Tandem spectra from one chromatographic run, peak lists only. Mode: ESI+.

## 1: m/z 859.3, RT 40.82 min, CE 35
mz | abundance
---: | ---:
517.1 | 72
535.3 | 40
557.5 | 31
620.7 | 39
639.5 | 54
674.7 | 23
689.7 | 21
693.4 | 23
697.3 | 28
709.1 | 42
754.8 | 33
755.7 | 26
784.3 | 30
808.6 | 100
821.1 | 27
822.5 | 25
825.0 | 43
841.5 | 39

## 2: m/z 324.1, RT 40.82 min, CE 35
mz | abundance
---: | ---:
162.0 | 18
268.1 | 100

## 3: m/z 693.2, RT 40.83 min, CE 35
mz | abundance
---: | ---:
207.1 | 100
325.1 | 20
368.5 | 13
369.2 | 76
414.3 | 27
480.4 | 11
485.3 | 12
530.8 | 14
547.1 | 21
559.2 | 13
591.5 | 13
618.3 | 29
656.3 | 25
660.6 | 14
662.6 | 13
674.4 | 76
675.3 | 63
685.1 | 13

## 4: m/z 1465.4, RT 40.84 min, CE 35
mz | abundance
---: | ---:
577.3 | 17
838.6 | 16
891.2 | 9
899.3 | 6
1049.2 | 11
1061.2 | 7
1122.4 | 16
1334.5 | 9
1380.8 | 10
1395.3 | 82
1428.0 | 100
1443.6 | 81
1447.6 | 18
1449.2 | 67

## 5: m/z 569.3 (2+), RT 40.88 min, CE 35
mz | abundance
---: | ---:
243.1 | 7
260.0 | 34
373.1 | 25
444.3 | 14
519.4 | 25
520.2 | 13
522.8 | 6
531.8 | 8
551.7 | 15
560.3 | 23
561.0 | 8
618.5 | 22
619.3 | 22
765.4 | 67
766.4 | 7
878.4 | 100
879.5 | 9
961.5 | 25

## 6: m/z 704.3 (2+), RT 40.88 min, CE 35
mz | abundance
---: | ---:
335.1 | 19
539.1 | 46
609.3 | 22
629.5 | 31
638.4 | 52
652.2 | 47
686.2 | 31
686.9 | 46
695.3 | 41
738.3 | 30
756.3 | 41
799.3 | 25
851.4 | 21
869.4 | 100
870.5 | 24
926.4 | 24
1073.5 | 86
1074.5 | 25

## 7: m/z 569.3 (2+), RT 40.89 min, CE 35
mz | abundance
---: | ---:
260.0 | 46
373.1 | 37
444.3 | 17
519.3 | 27
520.3 | 20
523.0 | 10
532.0 | 12
552.1 | 19
560.6 | 49
618.3 | 21
619.3 | 28
620.3 | 8
765.4 | 75
766.4 | 26
878.4 | 100
879.6 | 39
961.4 | 30
962.5 | 11

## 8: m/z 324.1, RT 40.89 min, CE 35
mz | abundance
---: | ---:
162.0 | 18
268.1 | 100

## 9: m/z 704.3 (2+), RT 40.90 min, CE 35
mz | abundance
---: | ---:
335.1 | 23
539.1 | 67
609.3 | 28
629.5 | 29
638.5 | 67
652.2 | 53
686.7 | 61
695.6 | 69
738.4 | 31
756.4 | 44
799.3 | 33
851.4 | 18
869.4 | 100
870.4 | 35
926.4 | 24
967.4 | 16
1073.5 | 79
1074.5 | 44

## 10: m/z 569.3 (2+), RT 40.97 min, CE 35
mz | abundance
---: | ---:
243.0 | 9
260.0 | 37
373.2 | 32
444.3 | 15
519.3 | 30
520.2 | 11
522.9 | 8
532.0 | 7
551.9 | 16
560.5 | 29
618.5 | 27
619.2 | 32
765.4 | 61
766.4 | 11
878.4 | 100
879.5 | 19
961.4 | 32
962.5 | 9

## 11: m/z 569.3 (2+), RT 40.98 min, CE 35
mz | abundance
---: | ---:
243.0 | 11
260.0 | 49
373.2 | 34
444.3 | 21
519.4 | 27
520.2 | 18
523.0 | 11
531.9 | 10
551.8 | 13
560.6 | 37
618.5 | 27
619.3 | 28
765.4 | 77
766.4 | 23
878.5 | 100
879.5 | 38
961.4 | 39
962.5 | 12

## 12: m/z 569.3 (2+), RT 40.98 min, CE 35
mz | abundance
---: | ---:
260.1 | 57
373.1 | 39
444.3 | 15
519.4 | 32
520.3 | 18
532.1 | 18
552.0 | 19
560.6 | 48
618.5 | 29
619.3 | 30
620.3 | 12
765.4 | 78
766.4 | 35
878.4 | 100
879.5 | 49
880.5 | 12
961.5 | 33
962.6 | 14

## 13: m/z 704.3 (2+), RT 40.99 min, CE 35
mz | abundance
---: | ---:
335.2 | 19
539.3 | 41
609.2 | 25
629.5 | 33
638.4 | 66
652.3 | 52
686.6 | 52
695.4 | 29
738.4 | 31
756.3 | 51
799.3 | 27
851.4 | 17
869.4 | 100
870.5 | 20
926.4 | 18
967.5 | 13
1073.5 | 80
1074.5 | 30

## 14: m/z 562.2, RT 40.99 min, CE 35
mz | abundance
---: | ---:
397.2 | 9
415.1 | 28
433.1 | 5
526.3 | 6
544.2 | 100

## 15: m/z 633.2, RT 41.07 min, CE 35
mz | abundance
---: | ---:
291.0 | 32
308.5 | 18
309.1 | 67
434.3 | 5
435.2 | 5
452.2 | 10
453.1 | 13
470.2 | 42
471.1 | 100
614.4 | 6
615.3 | 5

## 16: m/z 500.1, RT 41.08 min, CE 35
mz | abundance
---: | ---:
160.0 | 19
191.9 | 100
353.2 | 4
353.8 | 23

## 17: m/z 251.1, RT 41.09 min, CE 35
mz | abundance
---: | ---:
130.0 | 100
205.1 | 35
223.1 | 8
233.0 | 24
233.9 | 7

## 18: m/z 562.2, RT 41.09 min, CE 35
mz | abundance
---: | ---:
397.2 | 9
415.2 | 28
433.1 | 4
502.3 | 9
526.2 | 10
543.5 | 13
544.2 | 100

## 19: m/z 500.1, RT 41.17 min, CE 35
mz | abundance
---: | ---:
159.9 | 25
191.9 | 100
353.2 | 6
353.9 | 25

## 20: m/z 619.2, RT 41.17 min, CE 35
mz | abundance
---: | ---:
189.0 | 7
207.0 | 5
253.0 | 15
263.1 | 28
281.1 | 85
351.2 | 15
365.1 | 16
421.3 | 11
425.2 | 26
439.2 | 27
443.2 | 65
457.0 | 100
559.1 | 5
600.6 | 10
601.3 | 11

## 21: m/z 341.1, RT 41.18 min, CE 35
mz | abundance
---: | ---:
136.0 | 8
136.9 | 8
161.9 | 22
176.9 | 8
187.1 | 9
195.1 | 13
271.0 | 10
279.1 | 8
281.0 | 14
295.1 | 30
305.4 | 13
309.2 | 16
312.8 | 11
322.4 | 33
323.2 | 100
323.9 | 78
329.9 | 7
332.0 | 8

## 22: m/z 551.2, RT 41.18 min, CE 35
mz | abundance
---: | ---:
303.2 | 73
319.1 | 32
371.2 | 21
387.2 | 18
389.3 | 21
403.1 | 21
443.4 | 15
455.6 | 21
470.0 | 33
487.2 | 21
505.2 | 43
506.1 | 35
514.4 | 16
515.2 | 50
532.7 | 100
533.5 | 31
539.2 | 17
542.0 | 88

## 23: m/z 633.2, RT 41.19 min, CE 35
mz | abundance
---: | ---:
291.2 | 17
308.4 | 4
309.0 | 88
435.2 | 5
452.3 | 9
453.2 | 11
470.3 | 49
471.0 | 100
551.6 | 6
569.3 | 9
596.6 | 9
611.3 | 5
612.4 | 7
614.7 | 24
615.4 | 19
616.4 | 5

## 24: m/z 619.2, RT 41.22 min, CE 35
mz | abundance
---: | ---:
189.0 | 14
207.0 | 6
253.1 | 12
263.2 | 24
281.1 | 93
351.2 | 13
365.2 | 18
403.1 | 5
411.2 | 6
421.2 | 8
425.2 | 27
439.2 | 29
443.1 | 75
457.1 | 100
558.8 | 5
583.1 | 5
600.3 | 6
601.3 | 19

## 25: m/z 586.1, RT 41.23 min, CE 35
mz | abundance
---: | ---:
192.0 | 87
439.2 | 9
439.9 | 100
567.4 | 7

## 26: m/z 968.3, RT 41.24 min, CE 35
mz | abundance
---: | ---:
898.2 | 21
912.5 | 22
918.4 | 27
921.5 | 27
928.7 | 32
931.9 | 18
932.7 | 16
935.2 | 43
941.2 | 23
944.5 | 33
946.5 | 44
947.6 | 61
948.7 | 17
949.5 | 29
950.3 | 27
951.6 | 100
955.3 | 19
956.6 | 23

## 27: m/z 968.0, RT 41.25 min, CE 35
mz | abundance
---: | ---:
895.3 | 34
899.6 | 37
914.0 | 38
926.1 | 38
929.0 | 42
931.3 | 50
932.1 | 44
932.8 | 34
934.2 | 41
935.2 | 100
936.1 | 80
938.3 | 30
944.4 | 95
946.6 | 79
948.0 | 90
951.3 | 93
955.3 | 93
956.7 | 73

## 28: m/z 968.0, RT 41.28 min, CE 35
mz | abundance
---: | ---:
367.8 | 18
608.3 | 16
662.2 | 15
664.2 | 22
715.7 | 15
906.1 | 53
924.3 | 57
929.1 | 47
929.8 | 38
935.1 | 58
937.6 | 22
938.3 | 65
941.7 | 20
947.3 | 66
948.1 | 100
949.3 | 21
951.5 | 60
953.6 | 79

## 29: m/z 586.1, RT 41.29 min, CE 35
mz | abundance
---: | ---:
192.0 | 82
439.8 | 100

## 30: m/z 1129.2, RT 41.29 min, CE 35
mz | abundance
---: | ---:
1072.2 | 12
1075.7 | 11
1079.3 | 12
1083.7 | 12
1092.2 | 9
1093.1 | 11
1094.3 | 11
1099.8 | 13
1102.0 | 31
1104.1 | 24
1105.8 | 27
1107.0 | 74
1109.7 | 100
1110.3 | 97
1112.6 | 10
1113.5 | 12
1114.6 | 18
1115.6 | 10

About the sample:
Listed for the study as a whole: Daucus carota, Capsicum annuum, Malus pumila, Brassica oleracea var. italica
Acquired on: LTQ-FT (Thermo Fisher Scientific)
Sample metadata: isolate: KDRI2022_SE62_KP002; organism: Brassica oleracea var. italica; tissue: stalk and floret
Study: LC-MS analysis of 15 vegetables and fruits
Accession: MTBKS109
